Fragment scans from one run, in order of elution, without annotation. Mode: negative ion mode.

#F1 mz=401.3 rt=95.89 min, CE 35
[395.3, 7]; [383.3, 100]; [382.1, 11]; [359.6, 5]; [357.5, 12]; [356.5, 9]; [355.8, 5]; [341.3, 10]; [339.3, 13]; [329.2, 10]; [309.1, 5]; [275.0, 5]; [255.0, 9]; [227.1, 36]

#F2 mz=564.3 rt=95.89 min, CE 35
[504.3, 100]

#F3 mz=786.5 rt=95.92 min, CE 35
[700.4, 35]; [699.5, 100]; [456.4, 3]; [437.4, 4]; [419.3, 16]; [417.3, 4]; [415.2, 4]; [283.4, 5]

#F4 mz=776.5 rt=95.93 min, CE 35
[716.5, 100]; [688.3, 5]

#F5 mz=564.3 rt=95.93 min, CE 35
[504.3, 100]

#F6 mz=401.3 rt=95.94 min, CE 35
[395.2, 10]; [383.4, 100]; [359.1, 13]; [355.2, 15]; [339.4, 12]; [325.6, 28]; [301.0, 12]; [289.0, 16]; [255.2, 34]; [247.2, 13]; [243.3, 12]; [227.3, 30]; [153.1, 11]; [150.9, 37]

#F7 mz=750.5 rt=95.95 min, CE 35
[691.6, 100]; [690.4, 28]

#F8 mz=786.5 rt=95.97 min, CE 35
[700.4, 63]; [699.5, 100]; [437.3, 5]; [420.4, 5]; [419.4, 17]; [417.3, 5]; [415.3, 4]; [283.4, 7]; [279.3, 3]

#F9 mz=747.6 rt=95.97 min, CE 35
[687.5, 100]

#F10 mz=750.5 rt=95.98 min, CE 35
[701.7, 7]; [691.5, 100]; [690.7, 30]

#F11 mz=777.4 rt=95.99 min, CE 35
[717.5, 9]; [716.5, 100]; [677.3, 14]; [255.3, 4]

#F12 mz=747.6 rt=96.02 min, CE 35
[687.6, 100]

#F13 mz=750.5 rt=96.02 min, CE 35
[701.7, 6]; [691.5, 100]; [690.7, 44]

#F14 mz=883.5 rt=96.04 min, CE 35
[601.6, 10]; [601.0, 13]; [599.4, 81]; [597.5, 22]; [581.4, 100]; [579.4, 87]; [437.3, 32]; [419.3, 91]; [417.2, 60]; [303.4, 9]; [297.2, 30]; [283.4, 53]; [281.4, 51]; [257.3, 9]

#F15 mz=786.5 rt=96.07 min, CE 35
[699.4, 100]; [437.4, 4]; [419.4, 14]; [417.3, 4]; [415.3, 4]; [283.4, 7]

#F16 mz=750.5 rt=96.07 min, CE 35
[690.6, 100]; [689.8, 30]

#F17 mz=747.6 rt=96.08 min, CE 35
[687.7, 100]

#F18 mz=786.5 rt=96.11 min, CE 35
[699.4, 100]; [456.3, 3]; [437.3, 4]; [419.3, 17]; [417.3, 4]; [415.3, 4]; [283.4, 7]

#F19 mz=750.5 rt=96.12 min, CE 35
[690.4, 100]

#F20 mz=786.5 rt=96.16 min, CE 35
[699.4, 100]; [437.3, 3]; [419.3, 16]; [417.4, 4]; [415.3, 4]; [283.3, 7]

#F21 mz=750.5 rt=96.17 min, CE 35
[690.5, 100]; [689.8, 24]

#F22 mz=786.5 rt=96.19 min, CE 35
[750.3, 3]; [728.4, 7]; [701.4, 100]; [700.5, 93]; [699.7, 22]; [458.3, 6]; [438.3, 4]; [421.2, 8]; [420.3, 10]; [419.3, 17]; [417.4, 6]; [284.3, 5]; [283.3, 6]

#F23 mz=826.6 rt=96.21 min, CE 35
[766.4, 100]

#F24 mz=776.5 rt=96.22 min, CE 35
[717.5, 100]; [716.5, 39]; [677.3, 41]; [576.9, 7]; [255.3, 13]

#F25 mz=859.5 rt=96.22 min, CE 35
[799.0, 11]; [655.5, 5]; [597.4, 22]; [579.4, 100]; [577.3, 19]; [553.4, 12]; [417.3, 53]; [415.4, 12]; [391.2, 6]; [314.9, 5]; [297.1, 14]; [281.4, 82]; [279.3, 26]; [241.0, 13]

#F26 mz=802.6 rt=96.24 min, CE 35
[742.4, 100]; [715.7, 4]

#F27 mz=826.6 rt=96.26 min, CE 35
[766.5, 100]

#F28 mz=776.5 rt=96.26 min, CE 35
[717.6, 100]; [716.6, 32]; [677.4, 27]; [577.1, 7]; [255.4, 6]; [247.2, 3]

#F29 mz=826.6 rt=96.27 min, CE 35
[767.5, 100]; [766.5, 82]; [739.6, 5]; [303.3, 3]

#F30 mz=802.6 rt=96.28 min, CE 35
[742.4, 100]; [741.3, 6]

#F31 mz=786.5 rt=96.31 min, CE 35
[700.5, 36]; [699.5, 100]; [437.4, 4]; [420.4, 3]; [419.3, 14]; [417.3, 3]; [415.2, 5]; [283.2, 6]

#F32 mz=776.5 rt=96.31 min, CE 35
[716.4, 100]

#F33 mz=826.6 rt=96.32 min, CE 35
[766.4, 100]

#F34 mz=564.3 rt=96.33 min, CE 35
[504.4, 100]

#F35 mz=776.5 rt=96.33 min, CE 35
[717.5, 100]; [716.5, 30]; [677.3, 17]; [255.3, 5]; [253.4, 3]

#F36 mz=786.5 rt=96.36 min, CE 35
[700.4, 69]; [699.5, 100]; [437.3, 5]; [420.4, 7]; [419.3, 19]; [418.3, 3]; [417.3, 5]; [415.3, 6]; [283.3, 6]; [279.3, 4]

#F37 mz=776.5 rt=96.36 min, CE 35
[716.4, 100]; [688.5, 3]

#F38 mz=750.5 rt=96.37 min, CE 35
[701.8, 7]; [691.4, 100]; [690.5, 21]

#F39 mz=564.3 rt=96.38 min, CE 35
[504.4, 100]

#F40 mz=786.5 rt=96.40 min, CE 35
[700.5, 58]; [699.5, 100]; [437.3, 4]; [420.3, 5]; [419.3, 17]; [417.3, 5]; [415.4, 5]; [283.4, 6]

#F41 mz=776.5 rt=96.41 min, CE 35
[716.5, 100]; [688.5, 4]

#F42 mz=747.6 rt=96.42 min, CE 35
[687.6, 100]

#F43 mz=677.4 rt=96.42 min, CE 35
[577.0, 20]; [503.3, 13]; [485.2, 5]; [429.0, 8]; [403.3, 10]; [402.6, 7]; [265.0, 10]; [255.3, 100]; [247.1, 19]

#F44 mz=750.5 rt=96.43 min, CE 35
[701.6, 10]; [691.5, 100]; [690.6, 32]

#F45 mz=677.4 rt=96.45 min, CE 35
[577.0, 17]; [503.3, 13]; [485.2, 5]; [429.1, 5]; [403.0, 15]; [265.2, 5]; [255.2, 100]; [247.1, 18]

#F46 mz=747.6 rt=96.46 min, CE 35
[687.6, 100]

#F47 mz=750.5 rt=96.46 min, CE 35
[701.7, 7]; [691.6, 100]; [690.6, 24]

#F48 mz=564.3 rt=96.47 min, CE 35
[504.4, 100]

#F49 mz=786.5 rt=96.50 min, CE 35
[699.4, 100]; [456.3, 3]; [437.4, 5]; [419.3, 16]; [417.4, 5]; [415.3, 6]; [283.4, 7]

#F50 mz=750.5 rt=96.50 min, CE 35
[690.6, 100]; [689.9, 46]

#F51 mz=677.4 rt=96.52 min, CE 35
[577.0, 19]; [503.2, 13]; [485.3, 5]; [429.2, 6]; [402.9, 11]; [265.2, 7]; [255.3, 100]; [247.1, 15]

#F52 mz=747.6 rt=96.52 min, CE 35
[687.6, 100]

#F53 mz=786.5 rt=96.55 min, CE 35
[699.4, 100]; [456.3, 4]; [437.4, 5]; [419.4, 17]; [417.4, 3]; [415.3, 3]; [283.3, 8]; [281.3, 4]

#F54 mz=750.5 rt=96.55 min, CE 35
[690.6, 100]; [689.8, 30]

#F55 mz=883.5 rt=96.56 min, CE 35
[601.3, 17]; [599.5, 45]; [597.3, 10]; [581.4, 100]; [579.4, 83]; [525.3, 7]; [419.3, 40]; [417.4, 63]; [397.3, 8]; [303.2, 16]; [301.4, 9]; [297.1, 15]; [283.4, 55]; [281.2, 49]

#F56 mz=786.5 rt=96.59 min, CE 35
[699.4, 100]; [456.2, 4]; [437.3, 4]; [419.3, 17]; [417.3, 5]; [415.3, 3]; [283.4, 8]; [279.2, 3]

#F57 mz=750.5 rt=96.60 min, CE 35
[690.4, 100]

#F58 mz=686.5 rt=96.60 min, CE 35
[450.3, 12]; [253.2, 100]

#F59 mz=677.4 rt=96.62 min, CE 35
[578.1, 9]; [577.2, 13]; [504.3, 7]; [503.2, 7]; [430.0, 6]; [404.2, 4]; [403.4, 12]; [402.6, 5]; [265.0, 7]; [256.3, 53]; [255.2, 100]; [248.0, 6]; [247.1, 22]

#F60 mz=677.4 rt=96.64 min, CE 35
[578.1, 19]; [577.0, 15]; [504.3, 5]; [503.4, 8]; [485.1, 3]; [429.2, 5]; [404.0, 6]; [403.0, 9]; [265.2, 10]; [256.3, 35]; [255.2, 100]; [247.9, 5]; [247.1, 28]

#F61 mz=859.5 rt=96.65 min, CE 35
[799.5, 12]; [597.4, 15]; [579.4, 100]; [577.3, 24]; [553.5, 11]; [417.2, 41]; [415.2, 18]; [391.3, 6]; [315.3, 6]; [305.3, 9]; [297.1, 15]; [281.3, 90]; [279.4, 32]; [241.0, 9]

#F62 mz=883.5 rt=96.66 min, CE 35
[601.4, 15]; [599.4, 56]; [597.4, 28]; [581.3, 100]; [579.3, 65]; [571.7, 10]; [419.2, 42]; [417.3, 60]; [303.3, 45]; [301.5, 9]; [297.1, 18]; [283.3, 91]; [281.3, 70]; [279.3, 8]

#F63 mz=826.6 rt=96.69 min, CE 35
[766.4, 100]

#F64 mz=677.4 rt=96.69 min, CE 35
[578.2, 16]; [577.1, 22]; [504.4, 7]; [503.2, 15]; [485.0, 4]; [430.1, 5]; [429.3, 8]; [404.0, 8]; [403.1, 15]; [265.1, 7]; [256.3, 32]; [255.3, 100]; [248.1, 4]; [247.1, 13]

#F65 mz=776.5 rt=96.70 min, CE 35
[717.5, 100]; [716.5, 26]

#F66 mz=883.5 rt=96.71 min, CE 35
[809.4, 6]; [599.5, 54]; [597.5, 18]; [581.5, 100]; [579.4, 89]; [553.5, 10]; [435.3, 8]; [419.4, 74]; [417.3, 55]; [303.3, 18]; [297.1, 41]; [283.4, 61]; [281.5, 49]; [280.9, 21]

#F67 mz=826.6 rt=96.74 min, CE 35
[766.4, 100]

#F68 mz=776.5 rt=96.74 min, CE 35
[717.4, 100]; [716.4, 37]

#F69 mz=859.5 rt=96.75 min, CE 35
[798.5, 6]; [597.3, 14]; [579.4, 100]; [577.5, 28]; [553.4, 12]; [417.3, 54]; [415.1, 11]; [391.3, 6]; [305.4, 5]; [297.1, 16]; [283.4, 12]; [281.4, 88]; [279.4, 42]; [241.1, 13]

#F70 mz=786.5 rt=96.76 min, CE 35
[701.4, 52]; [700.5, 100]; [699.8, 16]; [458.2, 3]; [420.3, 8]; [419.3, 7]; [284.3, 4]; [283.3, 4]

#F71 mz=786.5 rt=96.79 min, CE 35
[700.4, 54]; [699.5, 100]; [437.3, 5]; [420.4, 4]; [419.3, 16]; [417.3, 5]; [415.3, 4]; [283.3, 6]; [279.4, 3]

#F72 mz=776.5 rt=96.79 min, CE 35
[716.4, 100]

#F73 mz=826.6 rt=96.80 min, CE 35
[766.5, 100]

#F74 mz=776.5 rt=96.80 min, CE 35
[717.5, 100]; [716.7, 30]

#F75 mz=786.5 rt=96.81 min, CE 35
[728.5, 4]; [701.6, 66]; [700.5, 100]; [699.9, 29]; [458.3, 4]; [438.5, 3]; [420.3, 12]; [419.2, 12]; [416.2, 4]; [283.3, 6]

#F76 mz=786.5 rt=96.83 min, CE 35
[700.5, 42]; [699.5, 100]; [437.4, 3]; [420.4, 4]; [419.3, 17]; [417.3, 5]; [415.4, 4]; [283.3, 6]

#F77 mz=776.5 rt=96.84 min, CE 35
[716.5, 100]; [688.4, 4]

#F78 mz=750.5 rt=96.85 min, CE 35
[701.6, 7]; [691.5, 100]; [690.5, 27]

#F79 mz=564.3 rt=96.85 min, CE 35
[504.3, 100]

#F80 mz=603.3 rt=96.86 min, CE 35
[585.4, 4]; [584.5, 4]; [503.3, 100]; [403.1, 17]; [255.3, 56]

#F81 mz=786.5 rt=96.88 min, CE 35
[700.4, 40]; [699.5, 100]; [437.3, 4]; [420.4, 4]; [419.3, 15]; [417.3, 4]; [415.3, 4]; [283.3, 6]; [279.4, 4]

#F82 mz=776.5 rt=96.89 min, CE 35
[716.4, 100]; [688.5, 3]

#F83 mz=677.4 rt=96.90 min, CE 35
[577.2, 24]; [503.3, 14]; [485.2, 6]; [429.4, 4]; [402.9, 16]; [265.0, 5]; [255.2, 100]; [247.0, 22]

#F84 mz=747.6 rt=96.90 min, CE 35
[687.6, 100]

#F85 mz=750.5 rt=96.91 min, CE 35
[701.5, 6]; [691.5, 100]; [690.7, 22]

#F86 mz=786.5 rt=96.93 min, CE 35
[699.4, 100]; [456.3, 3]; [437.4, 4]; [419.4, 16]; [417.4, 4]; [415.3, 4]; [283.4, 5]; [279.2, 3]

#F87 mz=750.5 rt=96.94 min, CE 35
[690.5, 100]; [689.7, 21]

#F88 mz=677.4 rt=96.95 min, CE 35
[577.0, 27]; [503.3, 13]; [485.3, 7]; [429.3, 7]; [403.2, 12]; [265.2, 6]; [255.3, 100]; [247.1, 14]

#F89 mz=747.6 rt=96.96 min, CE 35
[687.6, 100]

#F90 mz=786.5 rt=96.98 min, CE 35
[699.4, 100]; [456.3, 4]; [437.4, 3]; [419.4, 14]; [417.2, 4]; [283.3, 6]

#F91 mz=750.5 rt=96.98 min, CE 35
[690.3, 100]

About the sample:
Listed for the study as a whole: food metagenome, blank sample
Mass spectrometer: LTQ-FT (Thermo Fisher Scientific)
Sample: organism: food metagenome; food: Bread
Title: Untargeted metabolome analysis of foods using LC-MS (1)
